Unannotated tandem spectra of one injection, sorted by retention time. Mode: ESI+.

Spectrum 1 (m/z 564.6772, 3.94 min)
vs, 50-100%:
133.085,89.058,177.112
s, 15-50%:
221.140,155.097,199.126,131.069,243.153,168.108,166.091,80.053,146.095,117.093,124.079

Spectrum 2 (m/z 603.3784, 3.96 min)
vs, 50-100%:
215.127
s, 15-50%:
601.336,601.668,603.377,259.157,303.179,133.086,585.348,216.128,177.111,567.333
m, 4-15%:
600.346,391.232,586.360

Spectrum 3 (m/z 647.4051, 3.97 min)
vs, 50-100%:
215.127
s, 15-50%:
259.154,647.403
m, 4-15%:
629.379,133.088,89.061,611.371,216.132,303.182,630.386,612.370,171.102,221.142
w, 0-4%:
189.111

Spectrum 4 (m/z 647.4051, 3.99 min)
vs, 50-100%:
215.127
s, 15-50%:
647.403,259.155,303.177
m, 4-15%:
133.082,629.373,216.131,89.060,611.361,347.206,630.386,612.374,241.141,125.094

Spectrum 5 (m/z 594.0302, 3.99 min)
vs, 50-100%:
177.113,89.059,133.086,124.080,199.124
s, 15-50%:
155.097,80.055,87.042,146.094,221.141,309.194,178.117,591.348,243.153

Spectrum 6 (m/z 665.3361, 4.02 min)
vs, 50-100%:
665.331
s, 15-50%:
133.084,215.130
m, 4-15%:
608.331,269.135,373.242,525.234,540.852,356.176,595.251,663.705,149.100,629.007,550.123

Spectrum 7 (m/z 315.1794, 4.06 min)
vs, 50-100%:
315.181
m, 4-15%:
313.157,273.136,93.076,236.999,285.134,306.932,299.131,152.075,276.076,235.137,245.109,281.245,302.962

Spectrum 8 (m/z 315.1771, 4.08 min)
vs, 50-100%:
315.174
s, 15-50%:
257.125
m, 4-15%:
301.239,109.068,289.148,213.108,149.059,313.663,87.047,241.098,199.087,186.112,232.110,273.895

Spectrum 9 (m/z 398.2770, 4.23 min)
vs, 50-100%:
143.106
m, 4-15%:
363.921,299.114,381.269,381.235,353.712,129.092,144.108,352.914,124.033,246.916,383.270,162.071,242.177

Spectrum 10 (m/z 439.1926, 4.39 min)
vs, 50-100%:
439.191
s, 15-50%:
199.139,379.169
m, 4-15%:
319.147,437.187,417.237,226.157,318.129,273.157,130.070,159.124,208.140,84.079,227.168

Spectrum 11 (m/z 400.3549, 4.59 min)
vs, 50-100%:
400.360
m, 4-15%:
398.337,311.102,313.199,398.193,115.957,235.038,263.186,342.994,326.885,393.715,231.004,137.098,278.799

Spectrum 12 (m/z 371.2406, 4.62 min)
vs, 50-100%:
371.243
s, 15-50%:
177.126,369.229,369.190
m, 4-15%:
349.008,237.153,312.198,348.010,369.130,175.040,257.865,330.158,133.101,186.956

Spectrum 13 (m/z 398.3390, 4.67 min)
vs, 50-100%:
398.341
m, 4-15%:
303.043,133.970,142.010,334.066,99.117,346.006,338.122,93.067,381.925,386.039,194.103,213.104,199.082

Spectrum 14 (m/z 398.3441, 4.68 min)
vs, 50-100%:
398.339
m, 4-15%:
271.043,396.243,271.076,133.102,203.182,135.079,328.970,367.999,279.159
w, 0-4%:
268.035,324.035,369.199,396.343

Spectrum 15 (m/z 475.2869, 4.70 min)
vs, 50-100%:
475.291
s, 15-50%:
429.286
m, 4-15%:
473.278,198.122,173.136,191.113,237.113,329.097,351.962,219.138,449.206,205.121,213.110,413.182

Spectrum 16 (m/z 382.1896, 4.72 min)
vs, 50-100%:
382.189,321.168
s, 15-50%:
121.100,323.150,261.147,179.143,263.122,372.145,161.134,203.153,123.079,135.121,239.162,365.137

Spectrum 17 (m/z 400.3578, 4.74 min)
vs, 50-100%:
400.361
s, 15-50%:
398.342
m, 4-15%:
398.288
w, 0-4%:
257.035,287.948,120.089,125.019,365.737,356.119,149.092,377.000,175.143,299.157,396.182

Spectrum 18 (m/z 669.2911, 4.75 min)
vs, 50-100%:
609.246,489.209,89.059,667.394,133.087,667.353,177.110,199.130,549.233,129.071,667.242
s, 15-50%:
232.127,101.053,343.967

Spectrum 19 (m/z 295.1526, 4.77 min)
vs, 50-100%:
235.121,153.124,258.922,147.117,149.097,109.102,109.059,250.902,261.185,278.212
s, 15-50%:
163.108,200.153,268.315,113.058

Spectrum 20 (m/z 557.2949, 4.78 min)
vs, 50-100%:
557.294
m, 4-15%:
117.088,177.118,125.096,151.007,555.243,251.190,90.062,87.041,99.086,261.140,199.155,212.128,401.234

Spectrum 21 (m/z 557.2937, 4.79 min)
vs, 50-100%:
557.294
m, 4-15%:
555.244,504.092,168.037,115.077,555.280,532.235,147.122,435.241,325.173
w, 0-4%:
83.083,126.110,180.013,511.000

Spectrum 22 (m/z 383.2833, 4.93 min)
vs, 50-100%:
171.138
m, 4-15%:
172.142,365.256

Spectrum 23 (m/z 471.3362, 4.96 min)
vs, 50-100%:
171.138
s, 15-50%:
453.305
m, 4-15%:
172.142,454.307,471.334
w, 0-4%:
133.085

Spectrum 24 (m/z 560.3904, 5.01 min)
vs, 50-100%:
171.138
s, 15-50%:
558.385,541.358
m, 4-15%:
172.141,133.086,89.059,542.362

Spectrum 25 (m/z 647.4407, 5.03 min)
vs, 50-100%:
171.138
s, 15-50%:
647.441,629.412
m, 4-15%:
172.141,133.085,630.414,89.060
w, 0-4%:
177.112,303.216

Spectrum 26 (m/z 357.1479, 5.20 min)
vs, 50-100%:
357.149
m, 4-15%:
96.088,314.192,348.432,195.137,333.186,260.176,98.048,332.198,332.159,213.108,338.173,157.029,291.021

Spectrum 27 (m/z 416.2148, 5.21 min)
vs, 50-100%:
119.085
s, 15-50%:
135.080
m, 4-15%:
120.088

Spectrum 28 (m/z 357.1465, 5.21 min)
vs, 50-100%:
357.151
s, 15-50%:
333.196
m, 4-15%:
314.186,99.085,165.131,177.137,194.105,226.219,355.028,177.103,295.227,324.656,339.266,276.156

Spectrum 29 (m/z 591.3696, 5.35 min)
vs, 50-100%:
591.367
s, 15-50%:
589.358,273.184
m, 4-15%:
545.373,546.374,540.867,233.171,535.268,501.313,315.161,287.167,533.711,105.071,214.165

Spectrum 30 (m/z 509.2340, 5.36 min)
vs, 50-100%:
509.241,449.215
s, 15-50%:
389.214,99.041
m, 4-15%:
149.129,450.218,105.069,147.100,391.191,98.984,211.144,262.160,133.096,229.159

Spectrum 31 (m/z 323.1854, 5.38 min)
vs, 50-100%:
323.184
m, 4-15%:
263.157,171.008,265.175,135.120,121.099,95.084,128.059,288.097,102.949,238.127,264.162,279.200,171.141

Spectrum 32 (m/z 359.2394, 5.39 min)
vs, 50-100%:
357.147
s, 15-50%:
149.012,241.179,357.248,230.200,123.117,257.127,298.214
m, 4-15%:
178.166,356.238,297.185

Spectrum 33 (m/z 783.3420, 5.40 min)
vs, 50-100%:
783.347
s, 15-50%:
723.323,781.446,663.300
m, 4-15%:
405.157,471.205,197.132,281.183,91.050,192.083,643.353,201.056,238.219,179.110

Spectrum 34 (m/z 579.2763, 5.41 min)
vs, 50-100%:
579.282
s, 15-50%:
519.264,577.347,173.131,401.230
m, 4-15%:
522.281,89.061,577.402,393.988,421.245,171.135,339.182,473.966,283.161

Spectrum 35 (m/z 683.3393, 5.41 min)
vs, 50-100%:
357.148
s, 15-50%:
371.162,133.085,681.309,145.096
m, 4-15%:
681.461,357.072,680.467,563.279,679.460,155.081,271.224,275.778,372.165

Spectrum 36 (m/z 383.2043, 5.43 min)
vs, 50-100%:
383.205
m, 4-15%:
324.182,81.068,125.099,323.181,207.095,261.253,278.203,83.010,108.087,181.158,185.118,109.065
w, 0-4%:
137.090

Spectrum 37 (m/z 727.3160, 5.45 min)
vs, 50-100%:
727.321
s, 15-50%:
725.331
m, 4-15%:
285.185,667.307,666.324,133.090,607.291,665.310,226.165,367.187,357.147,225.165,143.088,177.106

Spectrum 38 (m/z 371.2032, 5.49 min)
vs, 50-100%:
371.201
s, 15-50%:
177.054
m, 4-15%:
347.214,274.991,145.024,344.036,144.091,215.185,175.073,98.060,285.106,133.101,276.191,161.065

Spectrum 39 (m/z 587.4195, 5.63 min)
vs, 50-100%:
199.169
s, 15-50%:
569.390
m, 4-15%:
200.173,587.419,570.391,133.087,89.059

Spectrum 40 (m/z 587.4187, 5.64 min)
vs, 50-100%:
199.169
s, 15-50%:
569.389,587.420
m, 4-15%:
200.172,570.393,133.085,89.059

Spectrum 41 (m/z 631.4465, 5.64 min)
vs, 50-100%:
199.169
s, 15-50%:
631.446
m, 4-15%:
200.173,613.416,89.060,133.085,614.421
w, 0-4%:
177.113

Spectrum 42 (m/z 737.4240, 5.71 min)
vs, 50-100%:
737.435,735.488
m, 4-15%:
133.087,227.203,679.442,659.331,187.150,732.450,342.721,199.165,669.609,707.099,274.170,545.324

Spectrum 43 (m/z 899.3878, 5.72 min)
vs, 50-100%:
899.394
s, 15-50%:
897.411,277.192,839.378
m, 4-15%:
397.231,659.315,145.104,199.131,779.338,837.409,578.690,155.070,344.217,207.117

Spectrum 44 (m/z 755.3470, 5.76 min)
vs, 50-100%:
755.353,753.369
s, 15-50%:
695.327,635.305
m, 4-15%:
693.349,177.112,453.261,515.258,753.485,636.305,313.220,575.279,633.324,171.116

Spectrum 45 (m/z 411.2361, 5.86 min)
vs, 50-100%:
411.236
s, 15-50%:
89.062
m, 4-15%:
409.269,149.092,352.218,90.061,183.109,120.085,124.078,190.112,351.210,409.223,291.194,295.154

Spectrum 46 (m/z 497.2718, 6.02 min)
vs, 50-100%:
497.269
s, 15-50%:
437.253,495.277,227.206
m, 4-15%:
279.160,377.235,233.190,201.164,187.115,165.091,124.128,243.211,107.072,438.247

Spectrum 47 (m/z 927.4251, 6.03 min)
vs, 50-100%:
925.445,927.422
s, 15-50%:
865.417
m, 4-15%:
925.555,866.429,867.403,868.406,197.130,747.362,159.115,840.405,133.086,643.339,171.118

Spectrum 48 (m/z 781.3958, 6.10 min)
vs, 50-100%:
781.399
s, 15-50%:
721.374,777.493,723.355,779.424,779.509
m, 4-15%:
663.332,401.270,483.274,664.323,133.084,603.313,221.133,281.225

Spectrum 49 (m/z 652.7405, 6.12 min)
vs, 50-100%:
133.087,177.111
s, 15-50%:
651.085,89.056,291.232,309.191,232.132,646.725,127.143,451.229,650.778,147.082,650.403,85.100

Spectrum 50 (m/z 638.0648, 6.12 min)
vs, 50-100%:
133.085,89.059,177.110
s, 15-50%:
635.408,451.236,221.138,247.206,243.150,188.101,291.233,134.088,144.074,630.389,121.064

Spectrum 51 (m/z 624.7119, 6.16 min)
vs, 50-100%:
622.029
s, 15-50%:
623.038
m, 4-15%:
133.085,89.060,177.112,540.006,221.140,245.935,247.205,85.102,291.232,393.969
w, 0-4%:
87.043,617.704

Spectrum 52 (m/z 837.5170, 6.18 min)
vs, 50-100%:
837.504,835.026,835.527
s, 15-50%:
133.085,89.059
m, 4-15%:
177.111,227.201,247.205,833.556,291.233,221.139,834.574,117.089,87.042

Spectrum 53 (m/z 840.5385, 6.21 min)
vs, 50-100%:
840.539
m, 4-15%:
837.505,838.007
w, 0-4%:
838.506,227.201,639.356,836.586,228.204,837.590,839.008

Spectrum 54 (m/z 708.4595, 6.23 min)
vs, 50-100%:
708.460
m, 4-15%:
705.424
w, 0-4%:
705.926,507.278,133.085,177.112,706.428,89.059,221.138,227.201

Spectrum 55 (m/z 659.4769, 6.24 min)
vs, 50-100%:
227.201
s, 15-50%:
659.479
m, 4-15%:
228.204,641.448,89.059,133.085,177.113
w, 0-4%:
642.448

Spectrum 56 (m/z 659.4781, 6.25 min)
vs, 50-100%:
227.201
s, 15-50%:
659.478
m, 4-15%:
228.204,641.448,133.085,89.059,642.450

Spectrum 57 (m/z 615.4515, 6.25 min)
vs, 50-100%:
227.201
s, 15-50%:
228.204
m, 4-15%:
615.450,597.423,133.086,89.059
w, 0-4%:
598.425

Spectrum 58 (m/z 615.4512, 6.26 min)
vs, 50-100%:
227.201
s, 15-50%:
615.452,597.422
m, 4-15%:
228.204,598.424,133.085,89.059
w, 0-4%:
177.113

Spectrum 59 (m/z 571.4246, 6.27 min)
vs, 50-100%:
227.201
s, 15-50%:
228.204,553.395
m, 4-15%:
571.424,554.397,89.060,133.085

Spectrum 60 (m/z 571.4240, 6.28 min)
vs, 50-100%:
227.200
s, 15-50%:
553.395,228.204
m, 4-15%:
571.424,554.398,133.086,89.059

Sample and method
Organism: Homo sapiens
MS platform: maXis
Study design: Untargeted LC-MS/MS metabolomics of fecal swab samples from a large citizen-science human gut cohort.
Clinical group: unhealthy (not otherwise specified)
Extract: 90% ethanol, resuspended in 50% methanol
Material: feces
Study: AmericanGut3K dataset
Repository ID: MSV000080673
